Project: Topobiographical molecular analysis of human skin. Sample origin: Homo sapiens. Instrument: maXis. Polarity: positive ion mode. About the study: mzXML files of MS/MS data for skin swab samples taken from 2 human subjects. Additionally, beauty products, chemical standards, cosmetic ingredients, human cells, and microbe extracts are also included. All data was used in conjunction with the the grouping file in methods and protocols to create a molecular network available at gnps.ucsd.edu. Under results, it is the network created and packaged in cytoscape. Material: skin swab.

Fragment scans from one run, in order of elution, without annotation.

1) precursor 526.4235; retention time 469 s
mz  Rel. Int.
133.0847  34
144.0788  16
517.8819  100
518.3840  59
518.8789  25
519.3801  16
520.3595  39
520.8634  21
523.3554  29
524.4127  37

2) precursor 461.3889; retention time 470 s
mz  Rel. Int.
115.1114  46
173.1536  85
214.1560  29
243.1773  24
272.1955  28
452.8495  85
453.3524  50
453.8480  24
455.3291  100
455.8292  47

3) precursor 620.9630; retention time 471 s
mz  Rel. Int.
95.0823  9
311.2969  100
312.2978  19
361.2981  10
362.7204  10
407.6842  11
481.2647  14
524.0342  9
611.9127  12
614.8944  15

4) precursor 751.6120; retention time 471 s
mz  Rel. Int.
117.0907  32
233.1742  17
291.2096  13
311.2220  16
328.2564  12
413.1821  14
519.3162  12
743.5826  12
749.5424  100
749.7213  19

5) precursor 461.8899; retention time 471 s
mz  Rel. Int.
115.1104  31
173.1542  43
214.1544  42
231.1944  34
243.1752  50
452.8510  65
453.3524  46
453.8564  21
455.3299  100
455.8318  45

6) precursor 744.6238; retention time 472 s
mz  Rel. Int.
115.1106  29
117.0891  28
133.0862  51
173.1554  47
231.1957  69
233.1744  40
266.1660  25
356.7760  27
727.5605  100
728.5553  58

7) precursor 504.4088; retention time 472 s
mz  Rel. Int.
133.0863  24
362.2265  12
371.2363  18
427.3356  15
495.8670  100
496.3723  88
496.8680  15
498.3474  29
498.8489  14
499.8657  14

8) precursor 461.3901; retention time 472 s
mz  Rel. Int.
115.1129  42
173.1534  62
214.1545  42
231.1968  25
243.1746  25
272.1974  26
452.8501  100
453.3534  70
455.3297  83
455.8302  47

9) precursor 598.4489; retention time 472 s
mz  Rel. Int.
133.0874  11
311.2957  100
312.2972  23
589.7028  10
589.9011  24
590.4058  27
590.9012  15
592.3894  15
594.0608  11
595.4717  10

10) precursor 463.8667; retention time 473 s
mz  Rel. Int.
115.1109  60
173.1535  64
214.1549  38
231.1946  41
243.1754  40
272.1967  34
452.8491  47
453.3529  39
455.3279  100
455.8311  55

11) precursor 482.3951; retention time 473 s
mz  Rel. Int.
134.0873  13
348.7218  15
351.2024  17
463.2598  15
473.8542  100
474.3573  52
474.8532  19
476.3336  59
476.8303  17
480.3910  13

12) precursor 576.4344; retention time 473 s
mz  Rel. Int.
269.7097  9
311.2952  100
312.2937  19
313.2947  12
314.3141  10
417.2462  9
550.6932  10
567.8917  26
568.3982  26
570.8748  27

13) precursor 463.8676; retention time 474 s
mz  Rel. Int.
115.1121  22
173.1539  49
214.1558  32
231.1940  27
243.1752  27
272.2004  17
452.8506  34
455.3291  100
455.8305  37
456.3294  21

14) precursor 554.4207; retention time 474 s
mz  Rel. Int.
107.9667  12
311.2949  100
312.2974  43
485.2433  11
487.3566  9
545.8721  27
546.3793  22
548.3514  20
548.8537  16
551.3985  9

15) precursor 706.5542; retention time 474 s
mz  Rel. Int.
102.0669  31
184.8890  36
358.3300  35
365.1373  100
366.1408  47
395.9160  35
499.1458  32
608.3781  32
702.5561  53
703.5773  39

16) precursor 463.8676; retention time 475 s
mz  Rel. Int.
115.1125  47
173.1525  68
185.1341  46
214.1562  50
243.1741  41
383.3155  66
452.8530  79
454.3156  51
455.3280  100
455.8316  69

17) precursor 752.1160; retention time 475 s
mz  Rel. Int.
115.1100  52
117.0901  86
173.1514  100
174.1584  40
175.1324  36
231.1940  55
233.1730  42
743.0603  33
743.5778  37
749.5357  67

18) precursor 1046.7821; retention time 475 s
mz  Rel. Int.
113.0641  8
309.2790  7
311.2943  100
312.2991  26
313.2986  6
661.3673  8
714.3615  7
827.4766  7
945.4199  7
1029.6877  7

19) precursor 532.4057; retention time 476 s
mz  Rel. Int.
241.1367  12
311.2949  100
312.3001  16
349.1688  12
402.2509  12
523.8646  57
524.3651  30
526.3383  22
526.8412  18
529.3768  21

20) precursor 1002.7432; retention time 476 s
mz  Rel. Int.
129.0863  8
133.0764  7
259.1195  7
283.2563  7
311.2940  100
312.3012  34
365.1516  7
599.7829  7
694.6988  8
986.6830  8

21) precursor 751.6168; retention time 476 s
mz  Rel. Int.
115.1112  64
117.0922  36
173.1529  96
175.1327  35
231.1943  62
233.1739  100
365.1328  57
694.6830  34
743.0577  52
743.5710  42

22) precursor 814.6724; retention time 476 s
mz  Rel. Int.
161.1168  21
177.1119  32
192.9886  22
221.1329  38
223.1586  21
246.1797  21
471.3991  23
797.6011  100
798.6028  38
813.0643  22

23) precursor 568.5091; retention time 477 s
mz  Rel. Int.
133.0845  23
177.1082  16
225.2587  15
309.1902  13
311.2930  12
327.1996  26
328.1977  15
357.3310  13
551.4519  100
552.4564  34

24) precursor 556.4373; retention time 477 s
mz  Rel. Int.
133.0836  17
177.1111  20
311.2953  100
312.2982  41
313.3063  15
371.1021  13
523.3105  13
547.8936  36
548.4057  23
552.0287  12

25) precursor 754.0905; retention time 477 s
mz  Rel. Int.
115.0727  11
117.0892  14
173.1541  18
175.1367  9
269.7229  10
743.0497  7
743.5578  8
751.5724  100
752.0722  81
752.5758  50

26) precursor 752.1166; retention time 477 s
mz  Rel. Int.
115.1111  100
117.0908  35
145.1332  40
173.1524  94
174.1596  47
175.1304  58
270.2194  33
482.3639  31
699.1125  32
743.0624  45

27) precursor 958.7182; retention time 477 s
mz  Rel. Int.
99.0426  6
111.0436  7
125.0590  5
171.1324  5
178.8696  6
243.1507  6
311.2946  100
312.2957  21
679.3674  6
942.6525  11

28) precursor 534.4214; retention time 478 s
mz  Rel. Int.
157.1231  14
177.1131  11
311.2940  100
312.2969  31
407.3069  11
525.8817  45
526.3787  21
526.8812  16
528.3585  12
532.4029  11

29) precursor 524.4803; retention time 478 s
mz  Rel. Int.
117.0884  13
133.0858  10
178.1142  9
233.1690  16
283.1765  24
311.2915  25
312.2986  18
313.3048  15
507.4258  100
508.4270  51

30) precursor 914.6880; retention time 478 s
mz  Rel. Int.
101.0831  11
111.0415  10
273.1854  10
311.2939  100
312.2990  20
313.3006  11
897.6104  12
898.6236  14
910.6478  12
911.6469  12

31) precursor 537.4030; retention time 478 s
mz  Rel. Int.
311.2930  100
312.2970  37
525.8812  37
526.3726  18
526.8790  34
528.3705  27
529.3672  25
534.3937  53
534.8973  27
535.3931  26

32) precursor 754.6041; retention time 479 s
mz  Rel. Int.
115.1111  19
117.0899  8
173.1529  14
231.1953  14
241.1985  7
743.5802  9
751.5710  84
752.0754  100
752.5760  54
753.0723  22

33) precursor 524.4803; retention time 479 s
mz  Rel. Int.
133.0852  11
155.1791  4
177.1124  12
221.1406  5
239.1507  5
283.1776  31
313.3085  8
507.4268  100
508.4309  39
509.4296  9

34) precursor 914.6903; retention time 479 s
mz  Rel. Int.
99.0434  9
151.1048  8
184.9756  10
209.0356  10
311.2936  100
312.2977  20
313.3010  9
793.6801  9
898.6222  16
912.6374  11

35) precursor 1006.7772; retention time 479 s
mz  Rel. Int.
111.0835  5
164.1110  5
199.1296  6
310.8926  5
311.2960  100
312.2975  20
361.1207  5
490.3064  5
698.3827  6
1003.7136  6

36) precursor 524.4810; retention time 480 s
mz  Rel. Int.
133.0849  13
177.1105  10
283.1752  16
284.1741  6
313.3097  7
357.3352  7
479.3961  5
507.4252  100
508.4251  40
509.4313  9

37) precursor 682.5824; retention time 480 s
mz  Rel. Int.
95.0860  36
133.0823  70
177.1113  54
265.1633  49
326.1953  41
365.1413  36
366.1435  51
415.2496  55
665.5242  100
666.5252  67

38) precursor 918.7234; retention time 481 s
mz  Rel. Int.
248.9155  8
311.2945  100
312.2978  20
545.9589  15
565.9568  18
657.9717  9
677.9802  16
789.9954  11
901.6461  17
902.6390  11

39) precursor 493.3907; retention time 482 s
mz  Rel. Int.
173.1518  73
214.1577  34
233.1743  31
243.1762  46
481.8712  61
482.3718  100
484.3494  98
484.8498  46
490.3891  29
490.8870  31

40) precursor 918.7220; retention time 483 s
mz  Rel. Int.
229.9211  9
247.9319  11
311.2931  100
312.2984  30
321.9342  11
453.9420  12
454.9367  11
565.9598  11
677.9742  32
789.9887  26

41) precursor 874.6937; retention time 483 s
mz  Rel. Int.
133.0909  3
182.8990  3
309.1987  4
311.2929  100
312.2963  24
313.2968  5
318.7796  4
441.2708  3
595.3193  4
857.6267  4

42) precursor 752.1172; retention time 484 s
mz  Rel. Int.
115.1118  72
117.0886  27
173.1524  100
231.1952  36
291.2151  28
365.1371  26
369.2549  28
427.3073  26
743.0633  28
749.5177  28

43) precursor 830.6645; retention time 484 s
mz  Rel. Int.
98.0989  5
133.0854  9
177.1072  7
221.1433  5
311.2933  100
312.2988  25
495.4697  5
813.5902  8
814.5827  6
826.5900  5

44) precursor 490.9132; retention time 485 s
mz  Rel. Int.
115.1116  27
173.1535  38
231.1949  21
243.1761  25
272.1972  21
481.8724  100
482.3746  56
482.8719  24
484.3495  76
484.8524  35

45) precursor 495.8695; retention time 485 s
mz  Rel. Int.
115.1116  32
173.1528  28
214.1555  33
243.1765  27
484.3492  56
484.8521  67
485.3513  33
492.8616  100
493.3636  92
493.8660  30

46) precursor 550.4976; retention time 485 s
mz  Rel. Int.
109.1002  14
133.0849  14
177.1113  24
221.1413  9
283.1727  22
339.3227  26
383.3489  17
471.3668  39
533.4410  100
534.4431  24

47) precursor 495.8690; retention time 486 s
mz  Rel. Int.
173.1544  22
214.1534  28
243.1763  22
301.2200  15
484.3486  74
484.8499  51
485.3532  17
492.8625  100
493.3661  62
493.8631  25

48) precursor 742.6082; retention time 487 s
mz  Rel. Int.
117.0928  10
133.0891  10
173.1528  37
231.1936  13
291.2188  10
311.2935  100
312.2977  28
327.7555  11
359.2549  12
394.8124  10

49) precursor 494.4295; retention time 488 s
mz  Rel. Int.
115.1124  48
117.0890  26
173.1532  100
175.1357  26
185.1349  62
214.1555  42
231.1969  41
272.6957  30
429.2812  35
449.3857  33

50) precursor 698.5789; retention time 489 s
mz  Rel. Int.
117.0926  19
133.0858  12
175.1309  9
177.1111  11
311.2929  100
312.2987  46
313.3037  14
444.3784  12
681.5180  30
682.5239  10

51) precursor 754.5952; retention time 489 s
mz  Rel. Int.
117.0897  10
173.1542  14
175.1336  5
371.2466  5
743.5638  6
745.5253  5
751.5731  100
752.0756  87
752.5781  56
753.0765  32

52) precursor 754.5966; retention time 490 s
mz  Rel. Int.
115.1112  13
173.1542  18
233.1752  6
289.2338  5
743.5563  10
744.0632  5
751.5731  66
752.0772  100
752.5774  41
753.0771  18

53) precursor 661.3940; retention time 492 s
mz  Rel. Int.
195.0611  41
239.0897  59
283.1125  53
287.1444  41
295.6921  44
541.4102  100
543.3979  45
582.4803  50
653.4759  53
659.4940  70

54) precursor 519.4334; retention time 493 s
mz  Rel. Int.
115.1115  27
117.0890  12
173.1529  43
231.1938  24
269.7224  12
510.8924  100
511.3907  39
511.8921  24
513.3721  32
513.8688  17

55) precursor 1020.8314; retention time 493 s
mz  Rel. Int.
115.1096  58
173.1567  66
231.1973  100
233.1703  68
289.2418  74
305.1557  42
309.2327  44
348.2837  48
488.2607  46
1003.7578  52

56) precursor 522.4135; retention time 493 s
mz  Rel. Int.
115.1110  37
173.1562  28
233.1725  27
510.8900  100
511.3943  78
513.3703  52
513.8693  40
519.4058  52
519.9056  62
520.4105  59

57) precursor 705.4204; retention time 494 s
mz  Rel. Int.
142.9356  60
195.0599  35
309.1947  34
370.8020  38
405.2920  37
493.3436  46
585.4359  75
586.4290  100
625.4731  41
626.5227  32

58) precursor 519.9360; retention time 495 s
mz  Rel. Int.
115.1113  19
117.0906  16
173.1536  36
231.1929  10
269.7174  20
510.8923  100
511.3931  65
511.8955  19
513.3685  41
513.8721  24

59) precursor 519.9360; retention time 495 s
mz  Rel. Int.
115.1122  17
117.0917  15
173.1537  37
231.1958  17
269.7195  17
510.8927  100
511.3957  61
511.8951  17
513.3710  41
513.8714  22

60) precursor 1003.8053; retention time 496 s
mz  Rel. Int.
115.1099  21
117.0888  16
173.1536  100
174.1610  25
175.1358  14
231.1963  63
232.1962  20
289.2364  30
347.2823  14
906.6772  26

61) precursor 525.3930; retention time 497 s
mz  Rel. Int.
115.1110  17
173.1521  18
214.1547  13
243.1766  14
513.3687  14
513.8736  38
514.3710  22
521.8828  39
522.3864  100
522.8871  43

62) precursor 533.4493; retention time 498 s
mz  Rel. Int.
173.1499  53
312.1305  49
522.3593  49
524.9030  67
525.4025  100
530.3652  49
530.8757  62
531.3373  44
531.3714  54
531.8428  49

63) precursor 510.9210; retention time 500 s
mz  Rel. Int.
115.1106  36
117.0907  18
173.1526  100
231.1951  34
233.1740  40
243.1771  23
272.1962  18
289.2366  24
298.7381  18
301.2163  18

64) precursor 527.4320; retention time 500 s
mz  Rel. Int.
177.1151  4
302.7223  4
516.3429  4
518.8897  7
519.3965  5
522.3644  5
524.3604  100
524.8612  77
525.3642  43
525.8657  13

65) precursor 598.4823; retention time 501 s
mz  Rel. Int.
157.1276  96
303.2065  50
385.1422  46
455.2520  48
589.9365  96
590.4391  100
590.9487  76
595.3733  52
595.9245  60
596.9046  84

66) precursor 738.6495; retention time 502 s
mz  Rel. Int.
117.0915  18
145.1223  100
217.1794  38
233.1787  10
289.2371  46
290.2405  12
361.3032  10
649.5132  10
721.5749  14
738.6439  15

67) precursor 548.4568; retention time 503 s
mz  Rel. Int.
115.1116  30
173.1534  56
301.2139  21
307.7451  19
336.7609  19
410.3012  19
539.9155  100
540.4193  59
540.9156  41
542.3895  34

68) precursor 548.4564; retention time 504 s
mz  Rel. Int.
173.1543  67
231.1977  33
233.1735  29
269.7186  38
270.2184  21
298.7424  33
539.9127  100
540.4153  74
540.9104  24
542.3892  37

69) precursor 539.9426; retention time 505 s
mz  Rel. Int.
115.1109  40
117.0914  20
173.1532  100
231.1917  45
233.1732  24
269.7187  44
270.2159  22
298.7393  42
327.7585  24
538.4324  22

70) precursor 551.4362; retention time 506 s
mz  Rel. Int.
115.1108  28
173.1531  59
539.9129  76
540.4139  85
540.9156  40
542.3898  60
542.8903  34
548.4265  78
548.9287  100
549.4301  42

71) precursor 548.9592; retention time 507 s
mz  Rel. Int.
115.1113  12
117.0908  14
173.1529  22
269.7184  12
298.7416  10
539.9128  100
540.4149  50
540.9144  15
542.3897  31
542.8924  17

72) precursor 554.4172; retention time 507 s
mz  Rel. Int.
173.1531  21
214.1544  16
243.1772  15
542.3889  24
542.8940  47
543.3907  16
550.9045  66
551.4055  100
551.9073  76
552.4092  33

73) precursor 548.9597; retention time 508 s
mz  Rel. Int.
115.1111  21
117.0904  12
173.1530  34
269.7189  12
298.7393  14
539.9133  100
540.4149  77
540.9172  22
542.3911  34
542.8928  17

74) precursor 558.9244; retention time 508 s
mz  Rel. Int.
173.1546  70
247.0472  40
309.2051  30
348.2140  31
539.9149  31
550.3751  84
550.8848  41
551.3674  100
553.9296  44
554.4246  39

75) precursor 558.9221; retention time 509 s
mz  Rel. Int.
115.1085  59
117.0897  58
173.1493  61
280.1844  75
289.2364  49
347.2840  54
550.3759  100
550.8839  77
553.9243  86
554.4329  83

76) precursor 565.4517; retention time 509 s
mz  Rel. Int.
173.1527  11
554.4308  35
555.4317  11
561.8694  11
562.3611  21
562.4429  58
562.8712  16
562.9423  100
563.4466  37
563.9443  22

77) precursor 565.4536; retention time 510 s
mz  Rel. Int.
115.1102  18
173.1534  26
540.4139  13
553.9263  19
554.4252  31
561.8701  13
562.3751  20
562.4404  66
562.9426  100
563.4414  48

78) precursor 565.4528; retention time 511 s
mz  Rel. Int.
101.0989  16
173.1506  20
405.3221  16
539.9137  17
554.4302  22
554.9309  20
561.8688  18
562.4447  100
562.9435  98
563.4444  61

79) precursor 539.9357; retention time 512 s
mz  Rel. Int.
115.1119  56
117.0890  39
173.1531  100
175.1326  36
214.1542  39
231.1950  47
233.1741  36
269.7203  57
272.1956  29
298.7410  42

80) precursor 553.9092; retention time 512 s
mz  Rel. Int.
173.1527  12
214.1554  8
243.1758  6
272.1977  10
542.3907  21
542.8926  15
543.3947  11
550.9047  76
551.4059  100
551.9081  43

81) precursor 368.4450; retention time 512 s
mz  Rel. Int.
109.1037  40
130.9928  45
257.2218  43
341.8698  42
365.1323  38
366.1368  100

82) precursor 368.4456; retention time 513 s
mz  Rel. Int.
105.0674  44
142.1145  40
142.9382  44
266.1433  50
273.2545  48
305.8776  50
324.3349  40
366.1386  100
366.4217  42

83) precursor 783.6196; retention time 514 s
mz  Rel. Int.
115.1113  15
159.1344  12
173.1534  19
233.1767  13
772.5800  14
780.5883  64
780.9219  12
781.0956  100
781.5989  58
782.0931  25

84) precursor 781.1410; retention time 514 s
mz  Rel. Int.
115.1133  28
117.0908  44
173.1546  100
231.1957  51
233.1760  28
289.2418  32
373.2501  29
621.3981  31
779.2583  33
779.6010  35

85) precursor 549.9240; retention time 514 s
mz  Rel. Int.
117.0908  25
173.1521  28
233.1771  16
539.9150  100
540.4169  83
540.9156  34
541.4156  24
542.3932  49
542.8914  22
547.4202  22

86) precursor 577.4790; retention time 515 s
mz  Rel. Int.
115.1099  15
117.0913  14
173.1528  27
214.1563  28
231.1972  13
425.3250  14
568.9343  100
569.4346  61
571.4194  19
571.9142  31

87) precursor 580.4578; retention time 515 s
mz  Rel. Int.
115.1102  13
231.1902  16
298.7386  14
301.2137  19
569.4391  23
571.4084  21
571.9167  13
577.4449  60
577.9506  100
578.4503  47

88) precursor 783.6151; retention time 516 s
mz  Rel. Int.
115.1101  7
117.0897  9
173.1528  12
231.1945  10
311.2242  7
365.1386  8
780.5948  73
781.0961  100
781.5916  49
782.1036  11

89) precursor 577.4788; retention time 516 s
mz  Rel. Int.
115.1123  15
117.0900  31
173.1523  35
231.1943  18
327.7636  22
568.9324  100
569.4379  94
569.9305  44
571.4144  48
571.9127  21

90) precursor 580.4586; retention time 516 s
mz  Rel. Int.
173.1529  17
568.9340  37
569.4365  32
569.9388  24
571.4140  35
571.9097  17
577.4485  83
577.9490  100
578.4513  38
578.9542  24

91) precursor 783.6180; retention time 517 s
mz  Rel. Int.
115.1118  12
117.0913  13
173.1525  20
233.1759  7
311.2969  7
659.4384  9
780.5944  100
781.0940  100
781.5942  65
782.0953  24

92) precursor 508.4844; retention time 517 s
mz  Rel. Int.
135.1230  7
197.2288  9
221.0960  8
221.1344  9
385.3584  17
427.3462  12
485.8085  8
491.4276  100
492.4322  28
493.4343  8

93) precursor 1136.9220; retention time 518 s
mz  Rel. Int.
115.0768  59
173.1537  57
175.1329  68
231.1926  100
291.2417  57
519.8502  51
536.7023  54
556.6999  51
582.4006  54
709.8344  51

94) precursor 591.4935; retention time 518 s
mz  Rel. Int.
117.0903  82
118.0928  41
580.4030  64
582.9441  48
583.4483  100
587.9036  48
588.4187  57
588.9163  79
589.4069  41
589.9410  43

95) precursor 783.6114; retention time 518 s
mz  Rel. Int.
115.1096  7
117.0911  11
173.1530  17
176.1385  7
311.2286  6
780.5917  72
781.0963  100
781.1607  8
781.5969  70
782.1002  25

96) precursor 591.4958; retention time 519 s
mz  Rel. Int.
115.1135  39
117.0916  42
173.1522  82
580.4030  40
582.9478  68
583.4499  100
588.4127  82
588.4862  40
588.9122  79
589.4142  47

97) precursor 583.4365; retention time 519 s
mz  Rel. Int.
173.1533  10
231.1954  7
301.2167  6
571.4127  10
571.9133  14
572.4126  11
579.9254  62
580.4274  100
580.9286  67
581.4308  25

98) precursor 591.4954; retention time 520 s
mz  Rel. Int.
117.0898  29
173.1532  33
231.1939  43
579.9008  24
582.9472  100
583.4509  53
587.9130  40
588.4113  59
588.9039  33
589.4116  31

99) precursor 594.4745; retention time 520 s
mz  Rel. Int.
173.1532  9
231.1936  9
582.9548  9
583.4499  11
583.9632  14
591.4641  100
591.9630  85
592.3968  9
592.4673  53
592.9691  11

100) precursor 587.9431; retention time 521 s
mz  Rel. Int.
173.1526  43
175.1318  25
231.1941  27
579.4034  100
579.9019  36
580.4032  39
582.9446  80
583.4455  40
584.4111  27
586.1124  25
